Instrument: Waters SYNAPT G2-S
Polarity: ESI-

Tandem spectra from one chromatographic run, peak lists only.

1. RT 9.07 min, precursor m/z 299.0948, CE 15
281.249 Th, 100
116.926 Th, 89
99.926 Th, 66
297.240 Th, 64
100.926 Th, 61
104.891 Th, 52
139.945 Th, 46
198.032 Th, 46
154.874 Th, 39
185.009 Th, 34

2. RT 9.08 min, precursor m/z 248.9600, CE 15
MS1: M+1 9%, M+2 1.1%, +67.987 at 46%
205.159 Th, 100
232.828 Th, 100
235.246 Th, 100
160.894 Th, 89

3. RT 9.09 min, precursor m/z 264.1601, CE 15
264.160 Th, 100
164.034 Th, 43
96.959 Th, 42
112.986 Th, 14
123.008 Th, 12
153.198 Th, 10
178.055 Th, 9
239.118 Th, 9
208.813 Th, 8
209.026 Th, 7

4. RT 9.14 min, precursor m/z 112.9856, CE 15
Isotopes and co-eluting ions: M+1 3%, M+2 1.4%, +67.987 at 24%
99.925 Th, 100
100.105 Th, 19
97.931 Th, 14
100.894 Th, 10

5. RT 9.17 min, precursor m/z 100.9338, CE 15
100.932 Th, 100
83.932 Th, 93

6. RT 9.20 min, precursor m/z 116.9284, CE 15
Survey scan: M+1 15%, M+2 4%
99.927 Th, 100
116.932 Th, 20
116.928 Th, 14
101.923 Th, 14
99.981 Th, 11
99.959 Th, 9
102.976 Th, 6

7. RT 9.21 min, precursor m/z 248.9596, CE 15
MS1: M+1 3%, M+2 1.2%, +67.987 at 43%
191.949 Th, 100
203.951 Th, 65

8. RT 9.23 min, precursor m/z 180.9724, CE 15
99.926 Th, 100
119.051 Th, 91
51.674 Th, 69
148.899 Th, 58

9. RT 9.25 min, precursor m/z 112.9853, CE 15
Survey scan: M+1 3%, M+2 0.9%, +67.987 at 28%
92.995 Th, 100
99.925 Th, 99
99.928 Th, 74
92.929 Th, 67
79.880 Th, 56
97.135 Th, 52
98.123 Th, 52
101.936 Th, 48
88.933 Th, 44
88.048 Th, 33

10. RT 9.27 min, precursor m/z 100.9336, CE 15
82.221 Th, 100

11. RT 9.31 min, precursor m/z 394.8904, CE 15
146.938 Th, 100
369.115 Th, 38
297.151 Th, 33
341.198 Th, 31
188.913 Th, 28
260.039 Th, 28
282.143 Th, 27
230.846 Th, 24
238.837 Th, 24
348.753 Th, 24

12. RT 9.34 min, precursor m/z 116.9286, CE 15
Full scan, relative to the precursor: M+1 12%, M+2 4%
99.924 Th, 100
100.925 Th, 91
116.930 Th, 46
116.925 Th, 40
91.901 Th, 20
101.926 Th, 20

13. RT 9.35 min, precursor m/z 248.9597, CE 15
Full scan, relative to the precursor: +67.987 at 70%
160.053 Th, 100
116.930 Th, 94
116.925 Th, 70
115.000 Th, 58
166.014 Th, 52
99.927 Th, 45
146.895 Th, 45
159.894 Th, 45
232.824 Th, 45

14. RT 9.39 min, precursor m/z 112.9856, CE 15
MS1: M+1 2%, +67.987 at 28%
99.924 Th, 100
68.954 Th, 85
57.036 Th, 47
76.006 Th, 47
72.892 Th, 22
65.881 Th, 21
58.012 Th, 20
98.873 Th, 19
99.929 Th, 16
110.027 Th, 10

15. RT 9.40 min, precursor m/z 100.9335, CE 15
83.931 Th, 100

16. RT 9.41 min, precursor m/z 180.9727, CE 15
119.050 Th, 100
148.899 Th, 83
166.866 Th, 57
144.907 Th, 50

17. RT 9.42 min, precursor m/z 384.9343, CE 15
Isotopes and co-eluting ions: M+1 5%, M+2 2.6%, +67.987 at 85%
112.986 Th, 100
206.896 Th, 65
272.790 Th, 65
116.928 Th, 61
137.908 Th, 50
182.868 Th, 40
178.834 Th, 37
322.189 Th, 37
301.846 Th, 35
183.013 Th, 34

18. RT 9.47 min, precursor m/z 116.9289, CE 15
99.925 Th, 100
116.926 Th, 34
116.930 Th, 22
100.926 Th, 11
73.095 Th, 10
100.985 Th, 8
100.122 Th, 7
96.886 Th, 6
101.925 Th, 6
59.951 Th, 5

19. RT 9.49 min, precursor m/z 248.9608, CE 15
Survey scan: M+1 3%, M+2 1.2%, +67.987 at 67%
118.901 Th, 100
232.832 Th, 89
210.079 Th, 85
235.122 Th, 81
233.988 Th, 78
163.825 Th, 74
99.928 Th, 70
159.897 Th, 59

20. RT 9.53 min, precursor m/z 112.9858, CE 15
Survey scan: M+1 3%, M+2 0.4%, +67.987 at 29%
99.927 Th, 100
102.922 Th, 16
84.121 Th, 14
109.966 Th, 12
61.995 Th, 11
75.013 Th, 10
75.898 Th, 9
51.062 Th, 8
50.918 Th, 8
54.896 Th, 8

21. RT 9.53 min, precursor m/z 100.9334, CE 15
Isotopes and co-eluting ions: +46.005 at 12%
83.930 Th, 100

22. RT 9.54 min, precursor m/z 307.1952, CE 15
307.194 Th, 100
238.836 Th, 38
183.013 Th, 36
183.019 Th, 20
239.837 Th, 13
211.040 Th, 9
228.076 Th, 8
205.162 Th, 8
209.022 Th, 8
63.010 Th, 7

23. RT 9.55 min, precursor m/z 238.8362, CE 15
148.918 Th, 100
115.921 Th, 66
99.925 Th, 61
169.042 Th, 29
173.045 Th, 29
134.902 Th, 27
150.916 Th, 26
238.840 Th, 24
115.925 Th, 11

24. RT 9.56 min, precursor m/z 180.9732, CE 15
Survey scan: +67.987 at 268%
166.865 Th, 100
124.010 Th, 83
143.894 Th, 83

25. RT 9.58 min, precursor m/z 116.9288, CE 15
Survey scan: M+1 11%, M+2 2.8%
99.926 Th, 100
116.930 Th, 73
95.968 Th, 23
52.010 Th, 22
100.000 Th, 21
100.926 Th, 11
101.923 Th, 11
57.969 Th, 9
89.060 Th, 9

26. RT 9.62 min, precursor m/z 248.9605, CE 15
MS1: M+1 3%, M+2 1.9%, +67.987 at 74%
112.984 Th, 100
136.937 Th, 72
116.928 Th, 62
194.958 Th, 58
92.033 Th, 36
159.013 Th, 34

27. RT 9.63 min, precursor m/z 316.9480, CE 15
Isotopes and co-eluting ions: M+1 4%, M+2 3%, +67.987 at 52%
116.929 Th, 100
112.987 Th, 76
199.851 Th, 37
252.818 Th, 30
233.830 Th, 21
177.009 Th, 20
204.081 Th, 17
92.923 Th, 14
223.795 Th, 14
247.170 Th, 13

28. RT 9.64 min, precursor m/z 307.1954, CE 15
307.193 Th, 100
96.960 Th, 76
238.836 Th, 68
115.919 Th, 43
65.009 Th, 35
183.012 Th, 34
172.061 Th, 28
96.966 Th, 25
239.836 Th, 23
213.074 Th, 22

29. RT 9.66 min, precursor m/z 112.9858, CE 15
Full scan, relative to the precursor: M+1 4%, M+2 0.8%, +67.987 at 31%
99.926 Th, 100
91.071 Th, 22
53.066 Th, 13
59.910 Th, 13
69.983 Th, 9
91.941 Th, 8
97.932 Th, 8

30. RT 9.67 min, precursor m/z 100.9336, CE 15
83.931 Th, 100
